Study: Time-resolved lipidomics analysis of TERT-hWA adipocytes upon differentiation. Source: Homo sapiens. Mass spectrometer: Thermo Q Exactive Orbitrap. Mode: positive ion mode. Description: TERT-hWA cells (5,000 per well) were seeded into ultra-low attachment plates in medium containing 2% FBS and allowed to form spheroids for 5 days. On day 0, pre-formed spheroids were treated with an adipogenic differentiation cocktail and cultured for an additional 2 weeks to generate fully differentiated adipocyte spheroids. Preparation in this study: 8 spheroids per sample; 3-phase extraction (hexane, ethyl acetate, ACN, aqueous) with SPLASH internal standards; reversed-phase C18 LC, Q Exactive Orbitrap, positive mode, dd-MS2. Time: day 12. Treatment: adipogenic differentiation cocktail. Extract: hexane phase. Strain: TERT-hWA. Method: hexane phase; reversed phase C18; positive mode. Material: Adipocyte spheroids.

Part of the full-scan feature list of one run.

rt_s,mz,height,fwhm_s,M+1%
217,396.3115,4.3e4,11,-
217,460.7838,2.1e4,32,-
217,324.8086,2.0e4,43,-
217,432.8382,1.7e4,56,-
217,356.9477,1.5e4,13,-
220,428.3377,3.5e5,13,25
220,380.2798,5.7e4,43,-
220,274.1651,2.1e4,78,-
222,395.3566,9.2e4,142,-
222,422.3848,8.8e4,134,-
222,261.2217,2.9e4,137,-
222,362.3268,2.9e4,13,-
222,262.2532,2.5e4,165,-
222,350.2178,1.6e4,34,-
225,476.3173,1.0e5,11,-
225,504.8596,2.1e4,13,-
225,472.8274,2.0e4,78,-
228,716.5520,4.6e4,27,-
228,276.8787,3.2e4,134,-
228,550.8438,1.8e4,26,-
230,452.3376,7.1e4,182,-
230,422.2904,4.5e4,297,-
230,414.8683,4.3e4,231,-
233,384.3114,2.1e5,13,-
233,432.3571,2.0e5,13,-
233,409.2342,1.4e5,16,-
233,412.3432,1.1e5,11,-
233,672.5260,9.1e4,16,34
233,432.2833,7.7e4,21,-
233,372.8823,6.6e4,292,-
233,482.8561,5.8e4,67,-
233,346.8806,5.7e4,255,-
233,356.3889,5.4e4,289,-
233,491.8761,5.0e4,75,-
233,492.8847,4.7e4,161,-
233,253.2161,3.6e4,222,-
233,311.2949,3.5e4,121,-
233,299.2585,3.4e4,161,-
233,601.4715,3.2e4,40,-
236,488.3955,2.8e5,11,-
236,477.2436,2.7e5,11,-
236,446.3476,2.4e5,11,-
236,474.3788,2.2e5,11,-
236,378.3583,1.8e5,136,24
236,270.2794,1.6e5,13,-
236,304.8947,1.3e5,290,-
236,474.3426,1.3e5,11,-
236,328.3577,1.3e5,83,-
236,475.3752,1.3e5,11,-
236,527.4355,1.2e5,75,-
236,447.3502,1.2e5,13,-
236,290.2845,1.0e5,11,-
236,440.8699,8.8e4,142,-
236,498.8281,6.5e4,72,-
236,579.4275,6.3e4,13,-
236,362.8534,6.2e4,233,-
236,430.8412,5.4e4,306,-
236,287.1546,4.8e4,260,-
236,318.1663,4.6e4,206,-
236,415.1868,4.6e4,247,-
236,328.2850,4.5e4,27,-
236,416.8131,4.5e4,456,-
236,362.8662,4.3e4,203,-
236,370.1288,4.1e4,80,-
236,566.8156,3.9e4,102,-
236,285.2428,3.5e4,107,-
238,288.9222,1.6e5,356,-
238,628.5002,1.4e5,16,37
238,351.3304,9.0e4,86,-
238,450.3219,6.3e4,163,-
238,536.1664,5.6e4,107,-
238,303.2320,4.7e4,126,-
238,654.3329,4.6e4,86,-
238,454.3308,4.3e4,24,-
238,377.3267,4.0e4,199,-
238,256.8508,3.8e4,21,-
238,304.3003,3.7e4,118,-
238,346.0097,3.4e4,54,-
238,269.1749,2.9e4,155,-
238,283.1755,2.6e4,75,-
238,254.1965,2.5e4,160,-
241,357.2431,1.2e5,16,-
241,301.1800,1.2e5,8,-
241,468.3482,7.7e4,16,-
241,440.3166,5.3e4,13,-
241,295.9569,3.9e4,155,-
241,557.9162,3.2e4,56,-
241,418.8101,2.6e4,153,-
244,584.4741,1.8e5,24,34
244,508.8577,4.1e4,131,-
244,369.3846,3.4e4,13,-
244,375.8447,1.9e4,32,-
246,272.1495,2.4e4,136,-
246,336.2383,2.0e4,19,-
249,540.4479,2.5e5,22,33
249,430.2355,1.5e5,11,-
249,405.1831,1.1e5,13,-
249,398.2696,5.8e4,13,-
249,401.4107,2.9e4,27,-
249,422.3481,2.6e4,16,-
